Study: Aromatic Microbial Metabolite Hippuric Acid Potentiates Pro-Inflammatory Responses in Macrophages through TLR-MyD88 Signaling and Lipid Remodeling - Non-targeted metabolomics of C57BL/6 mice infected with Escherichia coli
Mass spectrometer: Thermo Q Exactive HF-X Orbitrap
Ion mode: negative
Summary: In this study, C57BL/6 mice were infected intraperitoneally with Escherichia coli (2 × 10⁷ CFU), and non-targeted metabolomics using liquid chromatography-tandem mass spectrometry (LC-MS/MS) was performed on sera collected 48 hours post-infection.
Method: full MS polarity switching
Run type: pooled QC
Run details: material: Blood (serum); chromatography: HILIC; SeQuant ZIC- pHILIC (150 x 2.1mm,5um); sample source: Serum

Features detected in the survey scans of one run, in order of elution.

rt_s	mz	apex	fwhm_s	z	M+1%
529	267.072	8.3e5	9	-	-
529	367.091	3.9e5	8	-	-
529	554.159	2.4e5	13	-	-
529	307.084	2.3e5	10	-	-
529	120.038	2.0e5	13	-	-
530	88.041	7.3e5	3	-	-
530	92.048	4.4e5	10	-	-
530	268.104	4.3e5	9	-	-
530	367.119	2.8e5	7	-	-
530	131.059	2.7e5	8	-	-
530	88.043	2.5e5	6	-	-
530	401.076	2.3e5	11	-	-
531	131.065	1.1e6	10	1	12
531	112.052	8.0e5	11	-	-
531	282.034	5.3e5	11	-	-
531	261.132	4.9e5	9	-	-
531	367.093	4.2e5	10	-	-
531	299.088	2.5e5	10	-	-
532	283.114	3.0e6	10	1	8
532	84.009	2.8e6	25	-	-
532	174.957	2.1e6	6	-	-
532	445.083	1.2e6	11	1	13
532	309.110	1.1e6	9	-	-
532	341.150	8.6e5	12	1	15
532	392.201	4.0e5	8	-	-
532	444.087	3.6e5	10	-	-
532	436.165	2.6e5	7	-	-
533	283.030	2.3e6	11	-	-
533	194.906	9.8e5	4	-	-
533	463.094	4.9e5	12	-	-
533	379.069	4.1e5	11	-	-
533	205.053	2.9e5	18	-	-
533	259.057	2.4e5	8	-	-
533	371.083	2.1e5	13	-	-
535	288.076	2.7e6	7	1	8
535	116.929	2.6e6	12	-	-
535	278.981	1.2e6	18	1	11
535	189.088	4.6e5	8	-	-
535	187.061	4.2e5	9	-	-
535	212.065	3.9e5	13	-	-
535	362.007	3.8e5	6	1	28
535	397.080	3.7e5	9	-	-
535	152.044	2.3e5	13	-	-
536	108.013	2.2e6	7	-	-
536	209.030	1.6e6	16	-	-
536	360.011	8.7e5	10	-	-
536	261.038	7.3e5	17	-	-
536	78.959	4.1e5	29	-	-
536	261.064	2.3e5	6	-	-
537	111.009	8.2e5	18	-	-
537	438.985	5.2e5	8	1	15
537	158.952	3.3e5	13	-	-
537	187.109	3.2e5	8	-	-
537	281.978	3.2e5	6	-	-
538	194.906	2.5e6	5	-	-
538	172.958	8.8e5	10	-	-
538	377.002	2.9e5	9	-	-
538	297.973	2.4e5	10	-	-
538	110.985	2.3e5	9	-	-
539	166.018	1.8e6	9	-	-
539	272.884	5.3e5	7	-	-
539	195.906	3.3e5	10	-	-
539	390.982	3.2e5	8	-	-
539	232.925	2.3e5	20	-	-
540	128.035	2.6e6	7	-	-
540	325.126	2.6e6	10	1	11
540	473.542	4.6e5	9	3	100
540	372.971	2.4e5	9	-	-
540	239.065	2.3e5	9	-	-
540	276.064	2.2e5	7	-	-
541	127.051	3.4e6	5	-	-
541	217.083	2.0e6	9	1	9
541	710.818	1.6e6	9	2	62
541	286.003	1.5e6	11	1	12
541	175.025	8.1e5	17	-	-
541	145.051	6.4e5	4	1	13
541	145.057	4.7e5	4	-	-
541	99.045	3.9e5	11	-	-
542	93.035	4.0e6	35	-	-
542	138.020	3.2e6	15	-	-
542	174.957	2.2e6	10	-	-
542	157.123	2.2e6	10	-	-
542	143.108	2.2e6	12	-	-
542	319.027	1.8e6	12	-	-
542	167.044	1.1e6	17	-	-
542	171.139	8.9e5	155	-	-
542	145.058	7.5e5	13	-	-
542	397.005	2.1e5	13	-	-
544	306.077	5.8e5	12	1	11
544	145.076	4.5e5	6	-	-
544	481.165	4.1e5	9	-	-
544	492.145	3.6e5	8	1	26
544	329.087	3.2e5	10	-	-
544	506.045	3.1e5	10	-	-
544	214.049	2.3e5	8	-	-
544	145.071	2.2e5	8	-	-
545	121.030	1.8e6	18	-	-
545	356.150	7.8e5	11	-	-
545	340.068	5.5e5	9	1	10
545	145.068	2.8e5	8	-	-
545	116.035	2.4e5	10	-	-
545	459.170	2.3e5	9	-	-
546	291.131	3.8e6	8	1	10
546	101.072	7.9e5	10	-	-
546	125.036	4.7e5	9	-	-
546	115.921	4.4e5	12	-	-
546	347.051	2.2e5	10	-	-
546	244.987	2.1e5	11	-	-
547	263.009	1.8e6	9	1	5
547	493.120	6.0e5	10	-	-
547	131.001	4.9e5	8	-	-
547	107.025	3.0e5	10	-	-
547	284.991	2.7e5	8	-	-
547	123.902	2.5e5	24	-	-
547	423.001	2.5e5	11	-	-
547	495.116	2.4e5	9	-	-
547	200.997	2.2e5	9	-	-
547	345.024	2.1e5	15	-	-
548	151.063	2.4e6	6	-	-
548	327.013	2.9e5	12	-	-
548	144.067	2.6e5	10	-	-
548	129.032	2.4e5	7	-	-
548	439.860	2.3e5	10	-	-
549	102.056	4.2e6	8	1	4
549	143.108	2.1e6	11	-	-
549	179.056	1.1e6	4	-	-
549	167.021	6.2e5	9	-	-
549	660.294	3.5e5	8	2	100
549	146.049	3.0e5	10	-	-
549	231.062	2.9e5	9	-	-
549	130.062	2.9e5	6	-	-
550	314.097	1.4e6	9	1	11
550	148.050	5.2e5	8	-	-
550	146.043	4.6e5	7	-	-
550	134.049	3.9e5	9	-	-
550	336.079	3.1e5	10	-	-
550	348.035	3.0e5	8	-	-
550	145.055	2.5e5	6	-	-
551	191.020	3.2e6	6	-	-
551	151.063	2.7e6	6	-	-
551	336.899	6.7e5	17	1	17
551	315.081	5.6e5	7	-	-
551	146.049	5.5e5	7	-	-
551	107.067	4.4e5	9	-	-
551	188.104	3.8e5	10	-	-
551	103.053	3.7e5	8	-	-
551	341.109	2.1e5	11	-	-
553	138.020	3.1e6	9	-	-
553	252.019	2.6e5	11	-	-
553	200.057	2.4e5	9	-	-
554	115.076	1.7e6	11	-	-
554	247.094	1.3e6	7	1	6
554	173.057	1.1e6	8	-	-
554	76.970	9.9e5	21	-	-
554	155.035	6.7e5	8	-	-
554	320.011	5.0e5	6	-	-
554	168.028	4.6e5	9	-	-
554	243.062	3.1e5	9	-	-
554	240.001	3.1e5	9	-	-
554	190.018	2.9e5	11	-	-
554	261.073	2.8e5	8	-	-
554	204.051	2.5e5	9	-	-
554	175.047	2.0e5	8	-	-
555	194.906	2.7e6	8	-	-
555	124.040	1.0e6	73	-	-
555	228.028	6.7e5	6	-	-
555	227.044	6.7e5	8	-	-
555	272.883	5.1e5	8	-	-
555	250.010	3.2e5	7	-	-
555	114.020	2.5e5	11	-	-
556	113.036	3.2e5	10	-	-
556	249.026	2.6e5	7	-	-
556	267.072	2.3e5	9	-	-
557	193.035	7.1e5	12	-	-
557	238.926	4.1e5	17	-	-
557	261.038	4.0e5	5	-	-
557	213.028	3.7e5	7	-	-
557	218.919	3.2e5	16	-	-
558	260.024	1.2e6	12	-	-
558	262.926	3.7e5	14	-	-
558	418.881	3.4e5	14	-	-
558	896.907	3.0e5	11	2	80
558	264.041	2.0e5	12	-	-
558	273.002	2.0e5	11	-	-
559	160.062	4.1e6	5	-	-
559	180.900	3.3e6	7	-	-
559	85.029	8.8e5	5	-	-
559	115.040	6.8e5	8	-	-
559	262.916	2.7e5	11	-	-
560	184.939	1.3e6	10	-	-
560	87.045	1.2e6	5	-	-
560	326.897	6.1e5	9	1	15
560	223.923	5.3e5	8	-	-
560	292.063	4.4e5	14	-	-
560	82.979	2.8e5	9	-	-
560	194.879	2.4e5	11	-	-
560	346.862	2.4e5	7	-	-
562	282.890	3.5e6	10	-	-
562	204.913	3.2e6	8	-	-
562	286.895	1.6e6	8	-	-
562	244.939	1.1e6	8	-	-
562	340.903	6.8e5	15	-	-
562	240.934	5.6e5	10	-	-
562	258.877	5.6e5	11	-	-
562	360.868	5.4e5	9	1	15
562	140.941	5.3e5	14	-	-
562	181.900	4.4e5	10	-	-
562	224.920	3.8e5	8	-	-
562	160.949	3.5e5	14	-	-
562	318.912	3.2e5	10	-	-
562	266.921	3.1e5	8	-	-
562	284.887	2.5e5	8	-	-
562	224.928	2.1e5	8	-	-
563	76.970	9.5e5	19	-	-
563	300.901	5.3e5	10	1	11
563	283.890	2.9e5	10	1	21
564	93.035	3.9e6	10	-	-
564	214.049	2.8e6	9	1	5
564	91.022	2.4e6	9	-	-
564	131.035	1.4e6	5	1	7
564	258.992	8.1e5	15	1	11
564	241.012	5.8e5	7	-	-
564	130.051	5.6e5	9	-	-
564	162.889	2.3e5	10	-	-
565	143.108	2.0e6	21	-	-
565	115.076	1.6e6	15	-	-
565	296.896	1.6e6	16	-	-
565	101.061	1.4e6	26	-	-
565	87.045	1.3e6	27	-	-
565	314.907	1.2e6	17	-	-
565	237.929	7.4e5	17	1	19
565	132.030	7.3e5	7	-	-
565	242.044	6.5e5	8	-	-
565	392.884	3.6e5	16	1	19
565	374.874	3.6e5	16	-	-
565	282.968	3.0e5	7	-	-
565	297.896	2.2e5	17	-	-
566	115.040	1.8e6	11	1	5
566	283.105	8.2e5	8	1	14
566	243.028	4.1e5	14	-	-
566	296.038	3.6e5	9	-	-
566	410.895	3.6e5	11	-	-
566	274.003	3.1e5	11	-	-
567	225.099	1.4e6	9	1	9
567	332.917	1.3e6	8	1	17
567	171.006	1.1e6	6	-	-
567	254.940	8.1e5	8	-	-
567	563.221	4.8e5	8	1	24
567	186.017	4.0e5	7	-	-
567	259.013	3.4e5	11	-	-
567	166.029	2.8e5	10	-	-
567	616.133	2.4e5	9	1	26
568	103.004	3.4e6	7	-	-
568	137.041	2.1e6	3	-	-
568	74.025	1.7e6	6	-	-
568	408.923	1.6e6	10	2	45
568	142.051	8.5e5	14	-	-
568	133.027	7.6e5	3	-	-
568	75.009	7.4e5	36	-	-
568	300.049	6.3e5	9	-	-
568	342.997	3.5e5	10	-	-
568	409.676	3.0e5	9	-	-
568	327.138	2.7e5	9	-	-
569	545.567	3.3e6	10	3	77
569	136.044	2.3e6	5	-	-
569	409.174	1.6e6	8	-	-
569	117.019	1.1e6	5	-	-
569	382.101	1.0e6	7	1	17
569	108.042	9.3e5	8	-	-
569	174.088	7.2e5	7	-	-
569	278.001	6.8e5	7	-	-
569	254.034	4.2e5	9	-	-
569	829.847	3.9e5	8	2	99
569	326.937	3.8e5	11	-	-
569	285.987	3.4e5	8	-	-
569	176.056	2.7e5	8	-	-
569	218.067	2.1e5	7	-	-
571	103.999	6.3e5	252	-	-
571	90.986	3.1e5	8	-	-
571	91.042	2.3e5	8	-	-
572	124.007	2.5e6	7	-	-
572	88.040	1.7e6	18	-	-
572	78.959	1.7e6	9	-	-
572	252.989	2.1e5	7	-	-
572	111.508	2.1e5	8	-	-
573	131.083	3.5e6	3	-	-
573	326.961	1.0e6	8	1	9
573	156.030	5.5e5	9	-	-
574	93.035	3.8e6	7	-	-
574	136.044	3.6e6	10	-	-
574	138.020	3.0e6	16	-	-
574	121.029	1.8e6	34	-	-
574	248.984	1.8e6	8	1	3
574	124.007	1.7e6	6	-	-
574	101.024	1.6e6	14	-	-
574	768.332	1.3e6	10	2	71
574	343.020	6.6e5	6	-	-
574	212.963	5.7e5	9	-	-
574	304.044	4.2e5	8	-	-
574	194.013	4.0e5	8	-	-
574	270.932	3.6e5	8	-	-
574	99.045	3.5e5	10	-	-
574	115.004	3.4e5	15	-	-
574	92.048	3.0e5	14	-	-
574	383.662	2.6e5	9	2	36
574	334.947	2.6e5	10	-	-
574	404.939	2.3e5	8	-	-
575	118.023	2.4e6	5	-	-
575	91.022	2.3e6	8	-	-
575	133.027	2.2e6	12	1	5
575	73.029	1.9e6	7	-	-
575	111.009	5.8e5	10	-	-
575	511.885	4.9e5	8	3	52
575	207.956	2.3e5	11	-	-
575	368.084	2.1e5	8	-	-
576	205.960	5.0e5	14	-	-
576	346.102	3.9e5	9	-	-
576	446.119	3.4e5	7	-	-
576	80.965	2.0e5	47	-	-
577	175.025	2.5e6	4	1	6
577	99.009	1.7e6	4	-	-
577	115.076	1.5e6	10	-	-
577	185.057	6.0e5	7	-	-
577	363.046	2.9e5	9	-	-
577	256.071	2.9e5	12	-	-
577	256.094	2.7e5	7	-	-
578	96.970	1.9e6	17	-	-
578	203.067	1.7e6	8	1	6
578	349.184	7.2e5	7	1	13
578	296.086	6.5e5	8	1	9
578	371.166	5.2e5	8	1	16
578	307.126	2.1e5	9	-	-
578	132.028	2.0e5	8	-	-
580	73.029	3.4e6	8	1	2
580	138.020	2.9e6	12	-	-
580	229.012	2.2e6	8	1	5
580	196.070	6.9e5	11	-	-
580	305.996	2.5e5	15	-	-
580	648.200	2.1e5	11	-	-
580	385.177	2.1e5	8	-	-
581	84.009	3.0e6	32	-	-
581	174.957	2.4e6	26	-	-
581	143.108	2.0e6	8	-	-
581	129.092	8.7e5	44	-	-
581	303.131	4.5e5	9	1	16
581	348.054	2.1e5	10	-	-
582	163.040	4.9e5	8	-	-
582	117.023	2.2e5	9	-	-
583	117.022	6.2e5	7	-	-
583	174.052	4.1e5	9	-	-
583	147.026	2.2e5	8	-	-
584	96.970	3.4e6	6	-	-
584	253.050	2.8e6	9	1	6
584	116.929	2.8e6	9	-	-
584	168.991	2.4e6	6	1	3
584	172.958	1.4e6	9	-	-
584	78.959	1.0e6	10	-	-
584	246.968	1.0e6	8	-	-
584	324.946	7.2e5	8	-	-
584	300.049	3.6e5	8	-	-
584	174.947	2.9e5	10	-	-
584	275.032	2.0e5	9	-	-
585	328.981	3.0e6	10	1	3
585	166.054	2.4e6	63	-	-
585	272.883	1.6e6	9	-	-
585	230.997	7.2e5	11	-	-
585	167.997	5.3e5	9	-	-
585	258.921	4.0e5	24	-	-
585	268.916	3.1e5	7	-	-
585	317.028	3.1e5	7	-	-
585	329.980	2.7e5	8	1	24
586	261.008	3.4e6	10	1	10
586	251.004	1.8e6	9	1	5
586	145.014	1.3e6	3	-	-
586	76.970	8.2e5	15	-	-
586	103.040	7.7e5	9	-	-
586	327.985	7.5e5	9	-	-
586	406.959	5.6e5	9	1	17
586	250.007	4.7e5	9	-	-
586	258.038	3.4e5	8	-	-
586	246.955	2.9e5	8	-	-
586	276.932	2.5e5	22	-	-
586	171.041	2.5e5	8	-	-
586	320.995	2.1e5	9	-	-
587	89.024	1.1e6	10	-	-
587	85.030	9.2e5	7	-	-
587	336.899	5.5e5	25	1	23
587	169.012	2.7e5	7	-	-
587	222.008	2.1e5	8	-	-
589	273.883	3.3e5	25	-	-
589	210.029	2.8e5	8	-	-
590	172.958	2.1e6	8	-	-
590	143.108	1.9e6	7	-	-
590	233.078	1.3e6	8	1	10
590	350.861	3.9e5	23	-	-
590	198.954	3.8e5	52	-	-
590	240.019	3.5e5	12	1	20
590	374.987	3.4e5	15	-	-
590	243.028	2.8e5	8	-	-
591	96.970	2.1e6	7	-	-
